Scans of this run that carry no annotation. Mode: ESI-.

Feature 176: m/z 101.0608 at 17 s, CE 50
mz <- c(101.0609, 56.8961, 59.0141)
intensity <- c(100, 6, 5)

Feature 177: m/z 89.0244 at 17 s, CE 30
mz <- c(89.0244, 70.4491, 86.4273, 75.0961, 67.4087)
intensity <- c(100, 6, 6, 6, 5)

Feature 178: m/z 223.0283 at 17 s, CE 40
mz <- c(202.0788, 203.0869, 201.0719, 207.9960, 74.9906, 150.0098, 93.0012, 75.9901, 70.9982, 149.0106)
intensity <- c(100, 85, 25, 8, 8, 6, 6, 4, 3, 3)

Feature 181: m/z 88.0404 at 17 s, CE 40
mz <- c(88.0403)
intensity <- c(100)

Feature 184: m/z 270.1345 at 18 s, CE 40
mz <- c(202.0788, 203.0869, 201.0722, 270.1363, 202.1030, 202.9774, 183.0656, 223.1343)
intensity <- c(100, 80, 21, 8, 5, 3, 3, 3)

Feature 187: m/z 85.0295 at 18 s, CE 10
mz <- c(85.0297, 57.9935, 50.9655)
intensity <- c(100, 16, 11)

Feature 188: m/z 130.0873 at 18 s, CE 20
mz <- c(130.0874, 61.9884, 83.9124)
intensity <- c(100, 20, 4)

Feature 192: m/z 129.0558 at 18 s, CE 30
mz <- c(129.0563, 83.7084, 52.3168, 83.6331, 88.4086)
intensity <- c(100, 46, 39, 37, 36)

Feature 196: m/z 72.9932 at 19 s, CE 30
mz <- c(72.9931, 63.3219)
intensity <- c(100, 18)

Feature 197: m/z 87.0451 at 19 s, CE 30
mz <- c(87.0453, 82.9628, 84.0402)
intensity <- c(100, 32, 30)

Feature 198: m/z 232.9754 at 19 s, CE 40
mz <- c(59.0139, 202.0788, 203.0869, 188.9858, 201.0719, 232.9753, 214.9138)
intensity <- c(100, 28, 20, 8, 6, 5, 5)

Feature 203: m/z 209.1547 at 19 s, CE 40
mz <- c(202.0788, 203.0872, 209.1545, 201.0715, 166.9102, 61.9885, 164.9313, 184.9212, 121.0298, 182.9420, 202.0557, 59.0140, 146.9218)
intensity <- c(100, 82, 54, 23, 15, 15, 15, 14, 11, 9, 6, 5, 4)

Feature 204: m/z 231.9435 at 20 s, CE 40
mz <- c(202.0788, 203.0864, 61.9884, 201.0703, 59.0138, 146.9659, 202.9797, 185.8167)
intensity <- c(100, 80, 67, 19, 16, 16, 4, 4)

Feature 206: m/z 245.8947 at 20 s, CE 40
mz <- c(61.9884, 202.0788, 203.0874, 199.9023, 245.8949, 201.0723)
intensity <- c(100, 60, 46, 21, 17, 14)

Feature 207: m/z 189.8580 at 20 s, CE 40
mz <- c(143.8654, 161.8760, 61.9884, 189.8574)
intensity <- c(100, 34, 25, 13)

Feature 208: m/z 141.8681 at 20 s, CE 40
mz <- c(141.8681, 59.0139, 60.0172, 99.9259, 86.0699)
intensity <- c(100, 74, 68, 19, 5)

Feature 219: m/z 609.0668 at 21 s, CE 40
mz <- c(59.0139, 202.0788, 203.0868, 201.0725, 61.9886, 473.2840, 607.0129)
intensity <- c(100, 61, 52, 11, 6, 5, 3)

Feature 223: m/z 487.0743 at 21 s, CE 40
mz <- c(59.0138, 202.0788, 203.0865)
intensity <- c(100, 7, 6)

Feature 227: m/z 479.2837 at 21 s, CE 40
mz <- c(96.9601, 479.2835)
intensity <- c(100, 98)

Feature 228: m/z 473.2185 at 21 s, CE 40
mz <- c(205.1598, 457.2512, 202.0788, 203.0870, 201.0716, 59.0139, 267.1153, 78.9590, 458.2597)
intensity <- c(100, 74, 56, 40, 14, 13, 7, 4, 4)

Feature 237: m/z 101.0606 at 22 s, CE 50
mz <- c(101.0608, 72.1749)
intensity <- c(100, 6)

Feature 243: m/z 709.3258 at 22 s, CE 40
mz <- c(283.2642, 281.2486, 202.0788, 203.0871, 282.2521)
intensity <- c(100, 54, 9, 6, 4)

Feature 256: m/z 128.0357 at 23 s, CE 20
mz <- c(128.0354, 103.1069)
intensity <- c(100, 4)

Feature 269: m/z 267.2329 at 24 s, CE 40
mz <- c(267.2333, 202.0788, 203.0869, 98.9561, 201.0714, 98.9645, 96.9603, 185.1555)
intensity <- c(100, 15, 13, 10, 3, 2, 2, 1)

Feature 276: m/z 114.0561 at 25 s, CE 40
mz <- c(114.0563, 87.6061)
intensity <- c(100, 7)

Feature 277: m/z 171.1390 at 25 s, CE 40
mz <- c(171.1392, 171.1021, 171.1986)
intensity <- c(100, 5, 1)

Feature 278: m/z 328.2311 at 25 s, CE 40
mz <- c(202.0788, 203.0868, 201.0717, 284.2461, 59.0139, 202.1028, 186.0119)
intensity <- c(100, 87, 24, 20, 13, 5, 3)

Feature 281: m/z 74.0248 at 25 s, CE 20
mz <- c(74.0248, 74.0328)
intensity <- c(100, 34)

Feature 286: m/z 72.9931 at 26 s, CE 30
mz <- c(72.9931, 50.3445)
intensity <- c(100, 14)

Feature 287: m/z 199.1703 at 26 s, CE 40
mz <- c(199.1707, 199.1330, 199.0001)
intensity <- c(100, 1, 1)

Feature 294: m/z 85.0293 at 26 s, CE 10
mz <- c(85.0296, 57.9935)
intensity <- c(100, 12)

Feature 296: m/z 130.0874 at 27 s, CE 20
mz <- c(130.0872, 113.0406, 115.0525)
intensity <- c(100, 3, 3)

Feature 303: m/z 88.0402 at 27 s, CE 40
mz <- c(88.0405, 62.7891, 60.6188, 78.3233, 81.8439)
intensity <- c(100, 8, 7, 6, 6)

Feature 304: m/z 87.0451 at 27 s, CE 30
mz <- c(87.0451, 58.2669)
intensity <- c(100, 17)

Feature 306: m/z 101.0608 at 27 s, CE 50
mz <- c(101.0609, 59.0139, 53.0396)
intensity <- c(100, 13, 5)

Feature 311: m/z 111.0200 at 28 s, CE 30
mz <- c(111.0202, 111.0102, 111.0450, 111.0000)
intensity <- c(100, 23, 19, 19)

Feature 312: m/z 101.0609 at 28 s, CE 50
mz <- c(61.9884, 61.6894, 89.1652)
intensity <- c(100, 66, 63)

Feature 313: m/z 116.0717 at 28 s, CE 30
mz <- c(116.0717, 99.9262)
intensity <- c(100, 22)

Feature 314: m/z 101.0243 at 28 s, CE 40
mz <- c(59.0140)
intensity <- c(100)

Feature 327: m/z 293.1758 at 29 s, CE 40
mz <- c(221.1546, 236.1053, 220.1468, 202.0788, 203.0866, 293.1770, 192.1155, 71.0138, 193.1602, 205.1237, 177.0919, 201.0723)
intensity <- c(100, 71, 50, 18, 13, 11, 8, 8, 5, 4, 4, 3)

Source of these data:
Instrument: Thermo Orbitrap Exploris 120
Run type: pooled QC
Sample: material: Tumor cells; chromatography: HILIC; Atlantis Premier BEH Z-HILIC Column (2.1 × 100 mm, 1.7 μm)
Title: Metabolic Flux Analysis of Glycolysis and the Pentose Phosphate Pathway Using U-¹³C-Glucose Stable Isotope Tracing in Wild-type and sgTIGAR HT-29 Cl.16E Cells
